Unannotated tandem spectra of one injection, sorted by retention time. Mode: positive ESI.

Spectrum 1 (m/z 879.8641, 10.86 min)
mass: 606.5480; 578.5173; 580.5320; 577.5140; 605.5448; 579.5293; 552.5035; 551.4996; 862.7874; 608.5649; 876.9912; 550.4869; 265.2519; 549.4848; 607.5624; 239.2368
Rel. Int.: 1.000; 0.921; 0.820; 0.720; 0.698; 0.611; 0.106; 0.064; 0.061; 0.058; 0.056; 0.045; 0.034; 0.029; 0.028; 0.023

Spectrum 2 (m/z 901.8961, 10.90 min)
mass: 602.5200; 601.5179; 604.5368; 603.5302; 184.0734; 884.7694; 579.5276; 898.8745; 185.0764
Rel. Int.: 1.000; 0.504; 0.503; 0.289; 0.215; 0.193; 0.069; 0.026; 0.026

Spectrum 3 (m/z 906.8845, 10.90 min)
mass: 607.5526; 606.5491; 605.5403; 604.5351; 633.5706; 603.5324; 632.5674; 578.5207; 579.5233; 577.5139; 889.8090; 631.5638; 576.5052; 609.5695; 608.5692; 635.5853; 903.9265; 634.5828; 265.2526; 575.5009; 266.2558
Rel. Int.: 1.000; 0.988; 0.928; 0.707; 0.294; 0.281; 0.236; 0.224; 0.216; 0.148; 0.121; 0.068; 0.067; 0.065; 0.060; 0.048; 0.045; 0.036; 0.033; 0.027; 0.025

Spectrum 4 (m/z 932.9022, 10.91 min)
mass: 633.5683; 632.5652; 605.5386; 604.5349; 631.5615; 603.5286; 915.8246; 635.5867; 634.5844; 602.5195; 630.5502; 601.5168; 929.8590; 659.5823; 576.5046; 577.5046; 897.8092; 661.6023; 658.5779; 265.2518; 660.5955; 629.5472
Rel. Int.: 1.000; 0.917; 0.644; 0.638; 0.408; 0.370; 0.198; 0.187; 0.165; 0.148; 0.062; 0.055; 0.042; 0.037; 0.034; 0.032; 0.029; 0.027; 0.026; 0.026; 0.022; 0.021

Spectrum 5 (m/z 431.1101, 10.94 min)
mass: 237.0836; 195.0361; 116.9686; 431.1095; 134.9785
Rel. Int.: 1.000; 0.755; 0.191; 0.071; 0.031

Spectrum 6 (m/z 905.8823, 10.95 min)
mass: 606.5485; 604.5348; 605.5460; 603.5316; 632.5667; 578.5207; 577.5174; 631.5632; 888.8054; 608.5662; 576.5056; 634.5822; 575.5008; 902.9225; 607.5660; 265.2534; 633.5797
Rel. Int.: 1.000; 0.770; 0.751; 0.529; 0.348; 0.283; 0.174; 0.159; 0.116; 0.094; 0.092; 0.057; 0.055; 0.049; 0.049; 0.040; 0.027

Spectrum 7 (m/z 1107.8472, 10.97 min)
mass: 1107.8448; 195.0364; 871.7717; 116.9692; 259.0665
Rel. Int.: 1.000; 0.842; 0.051; 0.043; 0.025

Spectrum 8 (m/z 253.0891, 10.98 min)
mass: 195.0371; 116.9686; 59.0635; 253.0900; 134.9793; 114.9520; 88.9368; 152.9889
Rel. Int.: 1.000; 0.766; 0.456; 0.095; 0.060; 0.033; 0.030; 0.026

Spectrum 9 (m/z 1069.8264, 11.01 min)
mass: 1069.8262; 195.0359; 875.7128; 911.7933; 116.9677; 237.0832; 1051.9969; 909.7940; 897.7820; 987.8192; 874.7164; 184.0726; 935.8058; 873.7137; 911.8263; 907.7418; 905.7840; 874.7559; 987.8672; 873.7501; 1052.9354; 923.8066
Rel. Int.: 1.000; 0.712; 0.284; 0.074; 0.031; 0.030; 0.029; 0.027; 0.027; 0.023; 0.022; 0.020; 0.020; 0.019; 0.018; 0.018; 0.018; 0.017; 0.015; 0.015; 0.015; 0.015

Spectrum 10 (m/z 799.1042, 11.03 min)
mass: 411.0453; 217.0180; 605.0707; 799.1027; 587.0593; 393.0310
Rel. Int.: 1.000; 0.580; 0.307; 0.142; 0.033; 0.028

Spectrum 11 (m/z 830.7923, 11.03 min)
mass: 830.7879; 533.5265; 559.5401; 689.6417; 813.7634; 184.0719; 535.5443; 557.5231; 531.5128; 812.6833; 392.2856; 561.5530; 237.2204; 575.5671; 585.5481; 517.4506
Rel. Int.: 1.000; 0.506; 0.345; 0.255; 0.126; 0.109; 0.098; 0.088; 0.044; 0.016; 0.015; 0.014; 0.014; 0.013; 0.011; 0.010

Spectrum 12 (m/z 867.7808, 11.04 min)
mass: 580.5350; 579.5313
Rel. Int.: 1.000; 0.584

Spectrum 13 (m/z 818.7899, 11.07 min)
mass: 818.7896; 547.5420; 760.5829; 519.5125; 521.5286; 547.4727; 545.5295; 184.0734; 633.5802; 801.7725; 521.4523; 573.5532; 561.5551; 575.5029; 573.4831; 559.5415; 575.5760; 533.5291; 519.4478; 816.1080; 760.6328; 783.6722
Rel. Int.: 1.000; 0.591; 0.299; 0.253; 0.245; 0.215; 0.184; 0.130; 0.072; 0.049; 0.049; 0.049; 0.048; 0.040; 0.038; 0.038; 0.034; 0.031; 0.029; 0.024; 0.023; 0.021

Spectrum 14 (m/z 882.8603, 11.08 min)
mass: 580.5352; 581.5380; 609.5703; 608.5659; 579.5322; 607.5632; 553.5059; 552.5020; 533.5266; 551.5045; 865.7979; 535.5437; 595.5548
Rel. Int.: 1.000; 0.984; 0.744; 0.595; 0.353; 0.182; 0.087; 0.082; 0.059; 0.048; 0.043; 0.041; 0.026

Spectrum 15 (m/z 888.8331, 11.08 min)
mass: 589.5513; 888.8250; 591.5672; 871.8053; 617.5842; 601.5157; 603.5298; 573.4839; 615.5664; 563.5388; 575.4957; 561.5226; 593.5825; 587.5370
Rel. Int.: 1.000; 0.898; 0.847; 0.247; 0.243; 0.157; 0.125; 0.069; 0.066; 0.030; 0.025; 0.025; 0.024; 0.023

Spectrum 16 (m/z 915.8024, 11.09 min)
mass: 618.5848; 898.8202; 617.5849; 644.6030; 616.5721; 615.5659; 59.0632; 620.6043; 600.5079; 643.5994; 642.5904; 574.4898; 602.5188; 633.5850; 619.5952; 599.5059; 592.5694; 587.5364; 603.5264; 630.5471; 588.5436; 641.5774
Rel. Int.: 1.000; 0.504; 0.378; 0.274; 0.198; 0.099; 0.096; 0.090; 0.075; 0.075; 0.070; 0.063; 0.056; 0.054; 0.046; 0.037; 0.033; 0.032; 0.032; 0.031; 0.028; 0.027

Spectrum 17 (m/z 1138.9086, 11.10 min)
mass: 1138.9066; 502.2894; 752.5529; 459.2466; 195.0357; 414.2725
Rel. Int.: 1.000; 0.600; 0.376; 0.066; 0.017; 0.014

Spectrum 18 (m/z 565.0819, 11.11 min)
mass: 371.0533; 195.0358; 329.0078; 565.0786; 310.9960; 268.9489; 353.0414; 116.9692
Rel. Int.: 1.000; 0.241; 0.123; 0.086; 0.051; 0.031; 0.027; 0.027

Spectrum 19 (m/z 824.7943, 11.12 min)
mass: 551.5024; 550.4945; 565.5523; 537.5100; 807.7745; 552.5042; 524.4805; 579.5443; 523.4822; 553.4980; 579.5159; 579.5670; 565.5187; 525.4605; 578.5191
Rel. Int.: 1.000; 0.116; 0.078; 0.077; 0.064; 0.043; 0.038; 0.038; 0.035; 0.034; 0.028; 0.025; 0.024; 0.022; 0.022

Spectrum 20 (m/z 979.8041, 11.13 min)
mass: 979.7960; 633.5761; 603.5314; 631.5625; 635.6007; 605.5477; 575.5012; 894.7005; 577.5235; 659.5921; 894.6714; 661.6262; 932.8511; 659.6199; 897.6779; 549.4896; 711.6160; 661.6008; 785.5670; 607.5557; 265.2551; 369.3537
Rel. Int.: 1.000; 0.187; 0.107; 0.082; 0.059; 0.058; 0.042; 0.034; 0.033; 0.033; 0.025; 0.023; 0.023; 0.017; 0.017; 0.016; 0.014; 0.012; 0.012; 0.010; 0.010; 0.009

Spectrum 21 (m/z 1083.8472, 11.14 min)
mass: 1083.8446; 195.0357; 925.8168; 889.7931; 938.8127; 116.9699; 937.8300; 925.7842
Rel. Int.: 1.000; 0.825; 0.047; 0.046; 0.033; 0.033; 0.024; 0.024

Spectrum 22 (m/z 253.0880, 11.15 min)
mass: 195.0367; 116.9686; 59.0636; 253.0911; 134.9792; 152.9881; 114.9528; 88.9369
Rel. Int.: 1.000; 0.800; 0.436; 0.107; 0.073; 0.033; 0.028; 0.025

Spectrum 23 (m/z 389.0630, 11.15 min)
mass: 195.0362; 116.9686; 371.0540; 389.0631; 134.9789; 152.9897
Rel. Int.: 1.000; 0.282; 0.187; 0.060; 0.042; 0.025

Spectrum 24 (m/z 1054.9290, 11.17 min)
mass: 1054.9336; 195.0356; 196.0406; 860.6953; 116.9677; 88.0769; 100.1128; 860.7301; 896.7219; 908.7610; 184.0736; 1036.9650; 134.9776
Rel. Int.: 1.000; 0.240; 0.031; 0.028; 0.025; 0.023; 0.020; 0.017; 0.013; 0.010; 0.010; 0.007; 0.006

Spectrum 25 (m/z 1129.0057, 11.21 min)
mass: 1129.0032; 855.7399; 575.5015; 829.7214; 577.5165; 573.4838; 601.5153; 857.7542; 603.5316; 1111.9796; 831.7412; 549.4886; 599.5019; 547.4683; 837.7319; 339.2911; 551.5029; 872.7734
Rel. Int.: 1.000; 0.269; 0.201; 0.146; 0.120; 0.110; 0.099; 0.064; 0.063; 0.053; 0.031; 0.025; 0.025; 0.018; 0.013; 0.008; 0.007; 0.006

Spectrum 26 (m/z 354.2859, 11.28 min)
mass: 354.2840; 103.0766; 175.1335; 59.0528; 87.0410; 195.0353; 83.0840; 337.2155; 163.1329; 232.9865; 319.2724; 319.2533; 216.8896; 57.0749; 119.0695; 89.0608; 104.0692; 273.2521; 121.1007; 116.9711
Rel. Int.: 1.000; 0.545; 0.382; 0.129; 0.049; 0.048; 0.046; 0.042; 0.038; 0.035; 0.033; 0.027; 0.027; 0.024; 0.022; 0.022; 0.019; 0.015; 0.015; 0.015

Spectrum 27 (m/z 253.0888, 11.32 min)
mass: 195.0361; 116.9683; 59.0633; 253.0888; 134.9793; 88.9376; 152.9888; 114.9522
Rel. Int.: 1.000; 0.827; 0.509; 0.109; 0.068; 0.030; 0.027; 0.023

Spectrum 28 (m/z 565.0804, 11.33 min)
mass: 371.0547; 195.0363; 329.0086; 565.0845; 310.9979; 116.9682; 353.0450; 268.9501
Rel. Int.: 1.000; 0.263; 0.119; 0.075; 0.045; 0.037; 0.032; 0.027

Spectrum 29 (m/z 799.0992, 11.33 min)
mass: 411.0467; 217.0183; 605.0743; 799.0984; 587.0624; 393.0364
Rel. Int.: 1.000; 0.587; 0.308; 0.166; 0.033; 0.033

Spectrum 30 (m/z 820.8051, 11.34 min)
mass: 549.4865; 820.8041; 547.4730; 549.5608; 547.5450; 575.5067; 521.4547; 521.5304; 577.5894; 561.5526; 563.5780; 505.4987; 523.4683; 575.5691; 577.5239; 803.7838; 762.5978; 491.4782; 535.5467; 257.2504; 184.0752; 803.7076
Rel. Int.: 1.000; 0.939; 0.526; 0.515; 0.493; 0.316; 0.289; 0.225; 0.102; 0.095; 0.091; 0.090; 0.084; 0.081; 0.060; 0.053; 0.044; 0.044; 0.028; 0.028; 0.027; 0.025

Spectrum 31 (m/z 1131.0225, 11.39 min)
mass: 1131.0172; 857.7554; 577.5153; 575.4995; 603.5369; 601.5113; 831.7412; 1113.9921; 549.4841; 551.4982; 829.7228; 859.7734; 605.5443; 839.7289; 966.8502; 545.4926; 573.4751; 1071.8751; 313.2700
Rel. Int.: 1.000; 0.300; 0.292; 0.208; 0.103; 0.102; 0.100; 0.058; 0.024; 0.023; 0.014; 0.011; 0.011; 0.010; 0.010; 0.009; 0.007; 0.007; 0.006

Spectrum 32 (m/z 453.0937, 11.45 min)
mass: 259.0642; 453.0945; 217.0176
Rel. Int.: 1.000; 0.299; 0.299

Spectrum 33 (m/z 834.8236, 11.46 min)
mass: 834.8217; 561.5573; 535.5413; 563.5718; 519.5122; 533.5258; 817.8000; 577.5882; 505.4967; 575.5707; 589.5872; 591.6066; 547.5407; 257.2476
Rel. Int.: 1.000; 0.605; 0.554; 0.447; 0.070; 0.041; 0.034; 0.033; 0.033; 0.028; 0.028; 0.023; 0.016; 0.014

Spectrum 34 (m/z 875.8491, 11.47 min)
mass: 576.5036; 575.4999; 604.5342; 602.5175; 578.5171; 690.6417; 603.5303; 601.5156; 577.5162; 858.7588; 576.5734; 575.5706; 59.0626; 184.0736; 265.2517; 619.5922
Rel. Int.: 1.000; 0.520; 0.425; 0.422; 0.343; 0.293; 0.194; 0.192; 0.182; 0.118; 0.072; 0.041; 0.028; 0.025; 0.022; 0.021

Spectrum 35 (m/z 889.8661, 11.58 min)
mass: 889.8542; 59.0630; 590.5197; 589.5201; 704.6599; 604.5320; 601.5099; 886.9453; 603.5349; 602.5233; 618.5565; 872.7783; 872.8558; 576.5074; 591.5407; 590.5706; 592.5601; 561.5488; 592.5266; 589.5756; 590.5955; 617.5444
Rel. Int.: 1.000; 0.161; 0.067; 0.035; 0.028; 0.026; 0.023; 0.019; 0.018; 0.017; 0.016; 0.015; 0.013; 0.013; 0.013; 0.011; 0.008; 0.008; 0.008; 0.008; 0.008; 0.008

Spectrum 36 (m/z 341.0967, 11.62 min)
mass: 341.0993; 259.0656; 217.0122; 171.0561; 91.0524; 228.0925; 229.0430; 152.0659; 59.0626; 251.0454; 69.0723; 247.0465; 215.0170; 165.0762; 281.1391
Rel. Int.: 1.000; 0.258; 0.055; 0.044; 0.038; 0.036; 0.027; 0.024; 0.020; 0.015; 0.011; 0.010; 0.009; 0.006; 0.005

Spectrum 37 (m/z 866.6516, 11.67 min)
mass: 866.6545; 807.5842; 579.5313; 683.5929; 661.6121; 593.5850; 863.8948; 806.5817; 146.9830; 849.8447; 565.5587; 681.5787; 578.5317; 822.5427; 838.6954; 784.5887
Rel. Int.: 1.000; 0.105; 0.089; 0.073; 0.020; 0.012; 0.009; 0.008; 0.007; 0.007; 0.007; 0.006; 0.006; 0.005; 0.005; 0.005

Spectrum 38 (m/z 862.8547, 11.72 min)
mass: 862.8538; 591.6056; 563.5743; 589.5892; 533.5257; 547.5444; 575.5735; 519.5112; 577.5892; 535.5430; 561.5579; 845.8289; 605.6195; 603.6057; 563.5024
Rel. Int.: 1.000; 0.620; 0.307; 0.277; 0.173; 0.078; 0.073; 0.072; 0.063; 0.047; 0.042; 0.032; 0.024; 0.021; 0.016

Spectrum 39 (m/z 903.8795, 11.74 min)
mass: 604.5362; 603.5313; 886.7899; 59.0632; 602.5222; 606.5486; 845.6751
Rel. Int.: 1.000; 0.518; 0.053; 0.045; 0.036; 0.030; 0.026

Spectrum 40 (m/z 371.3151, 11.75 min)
mass: 195.0358; 116.9680; 329.0081; 268.9515; 59.0626; 310.9969; 353.0430; 184.8558; 134.9782; 371.3187; 268.2620; 295.0010; 129.0543; 252.9536; 114.9518; 118.9850; 354.3731; 286.9519; 192.9005; 152.9890
Rel. Int.: 1.000; 0.553; 0.274; 0.135; 0.132; 0.100; 0.070; 0.063; 0.056; 0.037; 0.030; 0.029; 0.028; 0.026; 0.026; 0.026; 0.023; 0.023; 0.022; 0.020

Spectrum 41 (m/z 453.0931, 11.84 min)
mass: 259.0640; 217.0175; 453.0930
Rel. Int.: 1.000; 0.321; 0.275

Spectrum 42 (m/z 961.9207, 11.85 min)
mass: 961.9187; 879.7340; 59.0626; 604.5367; 944.7786; 754.5331; 926.7770; 690.6469; 662.6530; 603.5322; 903.7335; 662.6174; 661.6256; 874.7230; 879.6740; 958.8077; 895.6691; 689.6385; 837.6940; 100.1117; 674.6393; 926.8020
Rel. Int.: 1.000; 0.403; 0.056; 0.025; 0.025; 0.024; 0.020; 0.020; 0.020; 0.020; 0.020; 0.017; 0.016; 0.016; 0.015; 0.013; 0.012; 0.012; 0.011; 0.011; 0.011; 0.009

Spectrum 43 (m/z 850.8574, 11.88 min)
mass: 577.5156; 551.5016; 577.5889; 563.5735; 591.6039; 535.5412; 576.5040; 579.5237; 578.5223; 550.4897; 521.5270; 549.4863; 507.5107; 549.5577; 553.5109; 575.5027
Rel. Int.: 1.000; 0.445; 0.151; 0.139; 0.105; 0.079; 0.077; 0.071; 0.066; 0.062; 0.043; 0.037; 0.037; 0.025; 0.021; 0.021

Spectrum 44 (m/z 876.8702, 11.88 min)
mass: 577.5167; 603.5318; 605.6205; 577.5880; 533.5284; 589.5865; 591.6049; 547.5435; 576.5049; 561.5576; 575.5037; 605.5425; 603.6030; 579.5261; 859.7747; 691.6427; 602.5219; 604.5383; 578.5182; 549.5598; 575.5723
Rel. Int.: 1.000; 0.591; 0.386; 0.136; 0.136; 0.112; 0.097; 0.084; 0.083; 0.079; 0.053; 0.053; 0.052; 0.041; 0.039; 0.035; 0.031; 0.030; 0.027; 0.025; 0.022

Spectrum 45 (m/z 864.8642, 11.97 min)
mass: 864.8694; 591.6060; 577.5901; 535.5418; 549.5588; 605.6207; 521.5279; 563.5730; 782.5622; 577.5171; 591.5344; 565.5144; 619.6378; 507.5152; 805.5648; 681.5753; 847.8369; 723.4988; 59.0632; 862.1128
Rel. Int.: 1.000; 0.544; 0.277; 0.221; 0.142; 0.125; 0.114; 0.110; 0.083; 0.046; 0.034; 0.031; 0.028; 0.023; 0.019; 0.015; 0.014; 0.014; 0.013; 0.011

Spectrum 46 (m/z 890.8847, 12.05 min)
mass: 890.8842; 591.6052; 619.6368; 547.5416; 561.5584; 617.6211; 575.5729; 605.6205; 603.6057; 533.5267; 563.5742; 589.5864; 591.5298; 873.8590; 535.5417; 577.5928; 59.0627; 549.5549; 631.6360; 803.5500; 519.5093; 617.5497
Rel. Int.: 1.000; 0.335; 0.330; 0.180; 0.126; 0.096; 0.095; 0.081; 0.067; 0.059; 0.037; 0.031; 0.030; 0.027; 0.026; 0.020; 0.015; 0.014; 0.011; 0.009; 0.009; 0.009

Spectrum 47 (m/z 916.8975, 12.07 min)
mass: 916.8967; 617.6218; 645.6534; 561.5599; 589.5908; 575.5762; 573.5570; 59.0628; 617.5512; 631.6382; 899.8726; 603.6066; 858.6911; 533.5283; 547.5430; 559.5441; 587.5727; 603.5280; 601.5967; 545.5268; 619.6343; 829.5772
Rel. Int.: 1.000; 0.418; 0.323; 0.119; 0.090; 0.089; 0.079; 0.079; 0.062; 0.059; 0.055; 0.037; 0.036; 0.035; 0.032; 0.030; 0.029; 0.025; 0.018; 0.017; 0.016; 0.016

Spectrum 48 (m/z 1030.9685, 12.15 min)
mass: 1030.9645; 731.6868; 759.7166; 603.5312; 757.7031; 575.5027; 733.7006; 785.7389; 549.4841; 521.4504; 836.6654; 577.5142; 866.6552; 935.5515; 970.6766; 100.1136; 631.5565; 673.6158; 687.6183; 757.7431; 787.7584; 659.6026
Rel. Int.: 1.000; 0.162; 0.065; 0.055; 0.044; 0.024; 0.021; 0.019; 0.018; 0.017; 0.014; 0.013; 0.012; 0.012; 0.010; 0.010; 0.009; 0.009; 0.008; 0.008; 0.007; 0.007

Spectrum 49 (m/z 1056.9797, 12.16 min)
mass: 1056.9865; 785.7330; 757.7047; 575.5002; 759.7172; 783.7151; 547.4671; 603.5323; 811.7501; 1039.9565; 601.5131; 894.6771; 195.0350; 547.4905; 771.7173; 561.4821; 813.7790; 100.1137
Rel. Int.: 1.000; 0.136; 0.127; 0.101; 0.070; 0.051; 0.042; 0.020; 0.019; 0.018; 0.017; 0.010; 0.010; 0.010; 0.009; 0.008; 0.007; 0.005

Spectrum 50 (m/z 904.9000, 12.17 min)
mass: 904.8952; 605.5432; 604.5375; 561.5577; 605.6198; 603.5321; 575.5766; 633.6538; 589.5925; 617.6213; 631.6356; 547.5436; 619.6375; 577.5186; 887.8823; 631.5651; 591.6071; 563.5751; 549.5593; 533.5272; 577.5889; 887.7996
Rel. Int.: 1.000; 0.587; 0.324; 0.279; 0.276; 0.243; 0.174; 0.165; 0.125; 0.097; 0.071; 0.069; 0.069; 0.040; 0.040; 0.037; 0.036; 0.032; 0.029; 0.027; 0.026; 0.025

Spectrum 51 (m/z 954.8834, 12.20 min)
mass: 954.8764; 760.5860; 894.6885; 184.0738; 896.6893; 100.1120; 835.6147; 633.6390; 711.6144; 869.6666; 896.7284; 838.6436; 811.6023
Rel. Int.: 1.000; 0.218; 0.033; 0.032; 0.020; 0.019; 0.010; 0.009; 0.008; 0.008; 0.007; 0.006; 0.006

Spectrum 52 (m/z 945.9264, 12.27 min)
mass: 945.9232; 59.0631; 88.0770; 887.7269; 858.6884; 942.8682; 942.7841; 646.5925; 751.5467
Rel. Int.: 1.000; 0.132; 0.021; 0.021; 0.009; 0.008; 0.007; 0.007; 0.006

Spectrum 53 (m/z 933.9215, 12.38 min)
mass: 933.9229; 851.7014; 59.0633; 634.5759; 633.5790; 875.7172; 930.8765; 604.5359; 605.5386; 100.1121; 875.7584; 632.5563; 653.5428; 651.5489; 874.1041; 661.6262; 603.5271; 809.6564; 632.5818; 660.6094; 848.6779; 603.5840
Rel. Int.: 1.000; 0.092; 0.075; 0.061; 0.047; 0.032; 0.032; 0.030; 0.028; 0.025; 0.022; 0.017; 0.015; 0.015; 0.015; 0.015; 0.014; 0.013; 0.013; 0.012; 0.012; 0.011

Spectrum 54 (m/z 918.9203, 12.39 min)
mass: 918.9147; 575.5729; 619.6369; 589.5902; 561.5580; 647.6658; 547.5435; 603.6058; 901.8828; 631.6358; 59.0629; 563.5768; 645.6529; 591.6086; 633.6525; 831.5923; 605.6238; 617.6212; 577.5870; 533.5237; 831.5696; 619.5638
Rel. Int.: 1.000; 0.419; 0.213; 0.156; 0.123; 0.096; 0.059; 0.055; 0.046; 0.044; 0.042; 0.042; 0.041; 0.037; 0.034; 0.030; 0.025; 0.023; 0.023; 0.019; 0.015; 0.011

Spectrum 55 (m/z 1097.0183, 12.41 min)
mass: 1097.0148; 799.7459; 797.7331; 825.7628; 601.5156; 573.4855; 1079.9928
Rel. Int.: 1.000; 0.201; 0.128; 0.109; 0.108; 0.080; 0.047

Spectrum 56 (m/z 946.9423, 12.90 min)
mass: 946.9484; 603.6057; 575.5732; 589.5908; 647.6673; 617.6240; 561.5560; 929.9228; 675.7034; 547.5471; 619.6352; 631.6347; 59.0629; 591.6108; 88.0772; 659.6650; 605.6187; 633.6516; 661.6838; 752.5526; 673.6860; 886.5731
Rel. Int.: 1.000; 0.284; 0.259; 0.178; 0.133; 0.088; 0.081; 0.049; 0.049; 0.038; 0.029; 0.029; 0.023; 0.022; 0.021; 0.020; 0.019; 0.018; 0.014; 0.013; 0.013; 0.012

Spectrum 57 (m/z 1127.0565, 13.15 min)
mass: 1127.0602; 827.7784; 603.5308; 1110.0310; 855.8119; 575.4986
Rel. Int.: 1.000; 0.419; 0.191; 0.025; 0.018; 0.015

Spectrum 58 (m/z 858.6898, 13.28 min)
mass: 858.6883; 184.0729; 673.6110; 773.5230; 763.5090; 793.5578; 775.5352; 195.0369; 855.9577; 798.5308; 717.6667; 587.5044; 659.5979; 798.5068
Rel. Int.: 1.000; 0.116; 0.017; 0.016; 0.014; 0.010; 0.008; 0.008; 0.008; 0.007; 0.006; 0.006; 0.006; 0.005

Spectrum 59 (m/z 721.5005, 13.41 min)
mass: 721.5000; 606.5505; 661.2463; 704.5195; 59.0633; 661.3430; 617.1946; 184.0719; 451.2234; 623.5158; 195.0392; 527.3383; 217.0208
Rel. Int.: 1.000; 0.451; 0.050; 0.034; 0.031; 0.023; 0.022; 0.021; 0.019; 0.011; 0.011; 0.010; 0.009

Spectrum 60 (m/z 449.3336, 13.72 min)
mass: 59.0630; 195.0359; 368.3381; 196.0385; 361.0327; 116.9679; 239.0020; 255.1127; 388.9818; 197.0397; 386.3529; 373.0608; 255.0896; 405.0149; 253.0875; 272.9718; 254.0928; 345.0178; 237.0792; 389.1947; 329.0129; 388.9321
Rel. Int.: 1.000; 0.365; 0.120; 0.098; 0.081; 0.077; 0.068; 0.066; 0.063; 0.056; 0.055; 0.054; 0.053; 0.048; 0.044; 0.044; 0.042; 0.039; 0.039; 0.037; 0.034; 0.031

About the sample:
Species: Mus musculus
Treatment: control diet
Material: sciatic nerve
Method: QTOF positive mode
Time: 36 weeks of age
Strain: BKS (C57BLKS/J)
Genotype: db/+ heterozygote
Data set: Metabolomics Workbench ST000780 - GNPS - High fat diet and sciatic nerves functions
Tags: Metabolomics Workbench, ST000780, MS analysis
